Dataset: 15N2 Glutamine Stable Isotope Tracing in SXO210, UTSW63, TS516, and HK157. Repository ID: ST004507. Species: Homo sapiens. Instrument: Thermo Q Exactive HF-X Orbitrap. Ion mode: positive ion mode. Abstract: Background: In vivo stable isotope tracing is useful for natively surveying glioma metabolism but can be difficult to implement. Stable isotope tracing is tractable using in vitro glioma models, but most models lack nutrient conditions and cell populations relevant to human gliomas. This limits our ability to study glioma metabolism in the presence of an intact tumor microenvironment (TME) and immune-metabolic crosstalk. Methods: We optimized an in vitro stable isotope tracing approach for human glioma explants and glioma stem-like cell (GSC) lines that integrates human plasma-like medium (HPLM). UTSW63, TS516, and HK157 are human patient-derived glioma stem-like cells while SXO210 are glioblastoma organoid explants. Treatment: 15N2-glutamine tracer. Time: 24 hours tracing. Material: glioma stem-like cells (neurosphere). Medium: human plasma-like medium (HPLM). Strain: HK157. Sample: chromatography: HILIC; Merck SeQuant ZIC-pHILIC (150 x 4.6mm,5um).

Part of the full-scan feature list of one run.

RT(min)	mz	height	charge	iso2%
1.10	393.284	1.8e6	1	-
1.10	377.261	1.4e6	-	-
1.10	420.271	9.2e5	-	-
1.10	193.158	6.8e5	-	-
1.10	354.335	4.5e5	-	-
1.10	398.397	4.5e5	-	-
1.10	650.394	4.2e5	-	-
1.10	512.983	3.9e5	-	-
1.10	716.432	3.7e5	-	-
1.12	837.529	7.3e6	1	15
1.12	679.435	1.9e6	-	-
1.12	158.153	1.5e6	-	-
1.12	214.179	4.9e5	-	-
1.13	356.351	1.2e6	-	-
1.15	86.096	7.3e5	-	-
1.15	358.367	4.5e5	1	-
1.17	428.371	5.5e5	1	-
1.19	171.148	6.4e5	-	-
1.19	342.335	6.3e5	1	-
1.19	550.626	4.2e5	-	-
1.21	426.356	1.1e6	1	-
1.21	89.071	7.5e5	-	-
1.21	314.304	4.1e5	-	-
1.23	75.055	1.4e6	-	-
1.23	330.335	6.4e5	1	-
1.27	246.151	4.4e5	1	-
1.29	83.060	2.2e6	-	-
1.29	122.096	1.4e6	1	-
1.29	172.132	3.8e5	-	-
1.31	290.268	1.7e7	1	-
1.31	75.055	1.9e6	-	-
1.31	89.071	8.5e5	-	-
1.32	400.340	6.7e5	1	-
1.34	88.075	1.2e6	-	-
1.34	368.424	1.1e6	1	-
1.36	361.364	5.3e6	1	-
1.36	388.252	5.1e5	1	-
1.38	344.227	7.8e5	1	-
1.42	84.080	6.6e5	-	-
1.46	283.174	9.5e5	1	-
1.46	300.200	9.4e5	1	-
1.46	332.318	5.0e5	-	-
1.46	186.112	3.7e5	-	-
1.48	360.361	2.2e7	-	-
1.48	443.231	9.4e5	1	-
1.48	288.252	5.2e5	1	-
1.50	230.247	6.6e5	-	-
1.54	239.148	2.9e6	1	-
1.54	256.174	9.6e5	1	-
1.54	275.276	6.7e5	-	-
1.54	398.325	5.1e5	1	-
1.55	332.330	7.8e7	1	-
1.55	114.091	3.6e7	1	-
1.55	240.267	6.1e5	-	-
1.59	114.091	3.8e7	1	-
1.61	195.122	5.5e6	1	-
1.61	274.273	5.1e6	-	-
1.61	141.113	1.7e6	-	-
1.61	217.104	7.1e5	-	-
1.61	496.338	5.2e5	1	-
1.63	176.070	1.2e6	-	-
1.63	91.054	7.2e5	-	-
1.63	172.096	6.3e5	-	-
1.63	332.342	5.9e5	-	-
1.65	332.218	3.7e5	-	-
1.67	75.055	3.9e6	-	-
1.67	373.060	9.6e5	1	-
1.67	138.091	7.9e5	-	-
1.69	88.075	1.6e6	-	-
1.69	343.294	9.1e5	1	-
1.69	112.112	8.0e5	-	-
1.69	357.087	7.3e5	1	-
1.69	282.278	3.8e5	-	-
1.71	160.042	4.4e6	1	2
1.71	335.105	2.0e6	1	4
1.71	83.060	1.9e6	-	-
1.71	331.204	1.8e6	1	-
1.71	176.070	1.7e6	1	-
1.71	334.336	1.6e6	-	-
1.71	89.071	1.4e6	-	-
1.71	240.231	7.6e5	1	-
1.71	332.340	4.9e5	1	-
1.71	171.112	3.7e5	-	-
1.78	75.055	4.0e6	-	-
1.84	151.096	2.2e6	1	-
1.84	173.078	1.0e6	-	-
1.84	168.122	7.8e5	-	-
1.86	309.125	1.7e6	1	4
1.86	198.185	1.6e6	1	-
1.86	180.174	6.2e5	1	-
1.86	208.169	4.5e5	-	-
1.88	226.180	1.5e7	1	-
1.88	244.190	7.9e6	1	-
1.88	266.172	2.9e6	1	-
1.88	282.145	7.8e5	1	-
1.90	284.330	5.9e5	-	-
1.92	141.113	1.8e6	1	-
1.94	304.299	3.2e7	1	1
1.94	75.055	4.3e6	-	-
1.96	312.325	5.6e5	-	-
